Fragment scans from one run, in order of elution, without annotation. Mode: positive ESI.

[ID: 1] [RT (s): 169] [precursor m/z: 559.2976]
(140.070,47) / (158.081,46)
(245.150,67) / (373.256,50)
(487.273,347) / (488.281,153)
(559.295,999)
//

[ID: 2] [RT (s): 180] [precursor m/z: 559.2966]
(100.073,22) / (140.072,34)
(245.149,134) / (246.149,22)
(373.244,57) / (484.285,23)
(487.277,344) / (488.281,65)
(556.307,29) / (559.299,999)
//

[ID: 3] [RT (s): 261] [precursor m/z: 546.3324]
(84.082,132) / (86.097,262)
(87.101,53) / (129.102,999)
(130.103,55) / (146.063,55)
(147.112,112) / (242.185,197)
(243.170,152) / (260.197,524)
(261.199,55) / (373.281,109)
(546.329,319)
//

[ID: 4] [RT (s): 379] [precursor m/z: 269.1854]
(83.062,46) / (95.061,55)
(107.086,42) / (110.071,999)
(111.074,55) / (122.071,115)
(149.011,30) / (152.081,74)
(156.076,434) / (157.079,31)
(164.081,99) / (181.109,74)
(198.089,39) / (210.089,56)
//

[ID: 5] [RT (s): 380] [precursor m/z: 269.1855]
(83.060,42) / (93.046,41)
(93.069,32) / (95.060,82)
(110.071,999) / (111.074,45)
(122.070,89) / (146.071,26)
(152.081,74) / (156.077,474)
(157.080,29) / (164.082,86)
(181.109,77) / (210.086,104)
//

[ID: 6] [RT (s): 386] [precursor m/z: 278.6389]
(86.098,351) / (104.105,240)
(124.999,708) / (131.001,119)
(154.939,116) / (162.947,159)
(166.063,135) / (180.954,131)
(181.025,123) / (184.074,999)
(190.962,250) / (198.969,230)
(216.978,285) / (240.098,238)
//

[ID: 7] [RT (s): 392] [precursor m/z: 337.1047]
(105.033,37) / (133.067,65)
(184.073,79) / (216.977,42)
(337.105,999)
//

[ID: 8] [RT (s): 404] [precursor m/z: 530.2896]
(104.107,103) / (146.982,89)
(184.072,999) / (185.075,71)
(240.100,56) / (337.273,81)
(338.274,54) / (343.192,173)
(361.277,59) / (386.276,242)
(387.256,115) / (479.188,152)
(497.202,251) / (498.199,98)
//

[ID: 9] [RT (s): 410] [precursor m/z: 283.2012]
(83.060,30) / (95.061,58)
(110.071,999) / (111.074,64)
(122.069,85) / (152.082,119)
(156.077,511) / (157.078,48)
(164.081,155) / (180.075,24)
(181.109,76) / (198.086,36)
(210.086,128) / (227.115,54)
//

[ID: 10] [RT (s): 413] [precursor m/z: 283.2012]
(95.061,75) / (110.071,999)
(111.074,51) / (122.072,111)
(136.933,35) / (152.081,141)
(154.939,70) / (156.076,525)
(164.082,112) / (172.953,64)
(181.109,111) / (190.962,41)
(198.087,32) / (210.086,116)
//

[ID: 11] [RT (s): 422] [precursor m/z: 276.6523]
(104.106,711) / (112.991,226)
(131.001,332) / (136.930,195)
(139.028,161) / (149.011,261)
(152.064,173) / (172.953,154)
(178.074,158) / (184.074,999)
(195.080,152) / (198.971,385)
(216.977,560) / (228.981,154)
//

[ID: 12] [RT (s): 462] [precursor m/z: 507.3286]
(98.984,23) / (104.107,17)
(155.009,95) / (184.072,61)
(292.299,58) / (294.312,20)
(338.306,102) / (339.309,29)
(356.319,21) / (367.321,85)
(369.336,53) / (461.265,21)
(462.265,15) / (507.330,999)
//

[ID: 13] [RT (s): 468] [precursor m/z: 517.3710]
(104.107,43) / (184.072,335)
(517.372,999)
//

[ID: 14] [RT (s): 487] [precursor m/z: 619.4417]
(289.944,37) / (331.956,69)
(351.960,61) / (393.971,151)
(413.977,87) / (415.971,97)
(455.988,136) / (457.984,43)
(475.995,138) / (477.989,319)
(540.008,780) / (541.009,67)
(558.019,264) / (619.440,999)
//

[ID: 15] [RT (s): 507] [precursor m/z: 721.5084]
(184.073,999) / (185.076,77)
(373.216,44) / (721.509,486)
//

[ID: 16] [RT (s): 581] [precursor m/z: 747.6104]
(184.073,999) / (185.076,80)
(186.078,20) / (361.273,112)
(364.260,25) / (387.290,144)
(388.294,31) / (390.277,28)
(603.534,57) / (609.524,31)
(709.382,47)
//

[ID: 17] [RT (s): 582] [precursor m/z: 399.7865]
(125.001,144) / (179.144,61)
(184.073,999) / (185.078,61)
(205.169,56) / (264.266,78)
(303.231,226)
//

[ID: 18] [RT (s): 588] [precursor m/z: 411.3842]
(81.071,39) / (107.088,78)
(109.101,999) / (110.105,116)
(125.002,31) / (184.072,487)
//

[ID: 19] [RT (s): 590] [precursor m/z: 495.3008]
(85.029,17) / (184.073,59)
(493.224,14) / (495.301,999)
//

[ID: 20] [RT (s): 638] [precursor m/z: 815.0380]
(184.073,999) / (185.077,61)
(200.122,30) / (264.268,187)
(265.274,42) / (475.288,30)
(632.635,34) / (633.641,33)
(791.528,37) / (792.035,26)
(794.695,34) / (812.522,47)
(813.521,25) / (815.038,930)
//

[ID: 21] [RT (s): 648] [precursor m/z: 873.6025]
(117.092,20) / (157.107,14)
(175.132,20) / (184.072,38)
(186.124,21) / (505.328,12)
(563.377,16) / (571.513,14)
(575.500,20) / (621.418,24)
(737.500,13) / (843.559,10)
(853.582,13) / (873.602,999)
//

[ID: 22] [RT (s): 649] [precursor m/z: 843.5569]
(184.072,67) / (229.139,15)
(417.256,18) / (475.291,33)
(533.328,28) / (591.372,34)
(649.420,26) / (662.591,23)
(707.459,21) / (765.495,22)
(820.519,20) / (821.560,15)
(841.683,16) / (843.558,999)
//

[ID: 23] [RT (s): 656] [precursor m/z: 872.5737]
(115.077,12) / (157.124,16)
(184.074,19) / (417.249,21)
(533.331,25) / (591.376,15)
(649.410,16) / (707.457,15)
(765.505,21) / (824.532,12)
(849.577,17) / (850.059,13)
(870.600,12) / (872.578,999)
//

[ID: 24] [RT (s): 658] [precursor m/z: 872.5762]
(87.044,20) / (184.072,27)
(417.251,13) / (475.286,45)
(533.327,23) / (591.374,19)
(649.402,16) / (707.461,13)
(765.502,12) / (823.546,18)
(849.581,17) / (870.101,18)
(870.616,18) / (872.577,999)
//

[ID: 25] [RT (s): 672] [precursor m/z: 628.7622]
(389.256,35) / (409.262,27)
(525.346,23) / (585.536,31)
(628.759,999)
//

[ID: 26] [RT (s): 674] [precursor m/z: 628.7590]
(530.381,24) / (563.378,24)
(586.446,22) / (625.310,23)
(628.761,999)
//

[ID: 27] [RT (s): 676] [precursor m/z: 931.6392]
(200.121,15) / (475.284,20)
(533.331,15) / (577.525,21)
(591.365,19) / (621.423,22)
(765.505,17) / (766.483,12)
(881.582,15) / (928.650,19)
(931.633,999)
//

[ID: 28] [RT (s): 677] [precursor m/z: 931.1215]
(87.043,15) / (157.120,19)
(175.133,12) / (235.162,12)
(417.246,19) / (475.285,12)
(533.329,13) / (591.374,17)
(649.419,18) / (650.413,12)
(765.503,18) / (823.544,17)
(928.633,30) / (931.123,999)
//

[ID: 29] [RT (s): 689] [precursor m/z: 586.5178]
(586.410,34) / (586.519,999)
//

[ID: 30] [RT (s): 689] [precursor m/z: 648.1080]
(264.269,65) / (282.281,30)
(438.789,23) / (447.295,29)
(587.510,24) / (648.106,999)
//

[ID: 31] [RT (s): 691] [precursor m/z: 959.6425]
(157.121,19) / (200.124,18)
(417.246,17) / (475.305,20)
(591.379,16) / (649.411,31)
(707.455,21) / (823.543,17)
(881.598,19) / (957.668,25)
(959.640,999)
//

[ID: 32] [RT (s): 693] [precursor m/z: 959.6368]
(533.331,36) / (707.454,32)
(959.644,999)
//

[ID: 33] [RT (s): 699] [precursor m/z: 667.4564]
(475.290,28) / (496.331,34)
(632.094,34) / (651.446,29)
(667.449,999)
//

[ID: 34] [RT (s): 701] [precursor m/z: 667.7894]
(87.044,20) / (651.774,30)
(667.787,999)
//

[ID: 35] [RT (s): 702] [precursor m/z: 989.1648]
(475.291,30) / (591.373,29)
(707.456,27) / (989.161,999)
//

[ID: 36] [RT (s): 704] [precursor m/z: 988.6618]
(117.092,32) / (533.338,33)
(881.591,31) / (988.660,999)
//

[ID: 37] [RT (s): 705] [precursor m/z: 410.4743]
(410.472,999)
//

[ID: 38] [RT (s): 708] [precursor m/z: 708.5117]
(439.202,85) / (495.267,658)
(496.270,221) / (497.271,41)
(551.329,955) / (552.332,410)
(553.336,91) / (607.392,999)
(608.395,465) / (609.404,90)
(663.453,961) / (664.459,506)
(665.459,103) / (708.511,69)
//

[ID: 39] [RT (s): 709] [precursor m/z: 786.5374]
(123.091,111) / (124.086,999)
(125.082,352) / (126.084,26)
(127.086,28) / (184.073,162)
(495.266,76) / (551.329,113)
(552.332,34) / (607.392,138)
(608.399,67) / (663.455,139)
(664.458,68)
//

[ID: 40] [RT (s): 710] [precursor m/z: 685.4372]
(685.252,5) / (685.437,999)
//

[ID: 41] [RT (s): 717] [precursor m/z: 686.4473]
(184.074,87) / (670.765,38)
(671.122,43) / (683.372,56)
(686.453,999)
//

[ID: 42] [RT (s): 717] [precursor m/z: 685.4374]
(184.070,160) / (667.481,38)
(671.115,41) / (671.452,41)
(683.391,58) / (683.448,65)
(685.436,999)
//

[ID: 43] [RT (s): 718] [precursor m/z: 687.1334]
(184.074,147) / (496.316,33)
(616.490,37) / (667.484,57)
(670.786,37) / (685.339,46)
(685.438,892) / (687.135,999)
//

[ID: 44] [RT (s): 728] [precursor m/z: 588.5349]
(587.547,11) / (588.534,999)
//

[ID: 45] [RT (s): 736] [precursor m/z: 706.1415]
(361.273,127) / (690.128,72)
(690.471,67) / (706.144,999)
//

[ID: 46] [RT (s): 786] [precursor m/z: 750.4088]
(184.073,212) / (359.257,144)
(360.262,42) / (361.273,172)
(362.276,47) / (385.273,57)
(390.277,39) / (392.292,31)
(607.510,25) / (709.380,999)
(710.384,490) / (711.381,472)
(712.382,183) / (713.383,32)
//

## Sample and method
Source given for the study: food metagenome
Acquired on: maXis
Method: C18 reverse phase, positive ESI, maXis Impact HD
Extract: ethanol-water
Material: food
Dataset: GFOP - Food - Plate1-26;28
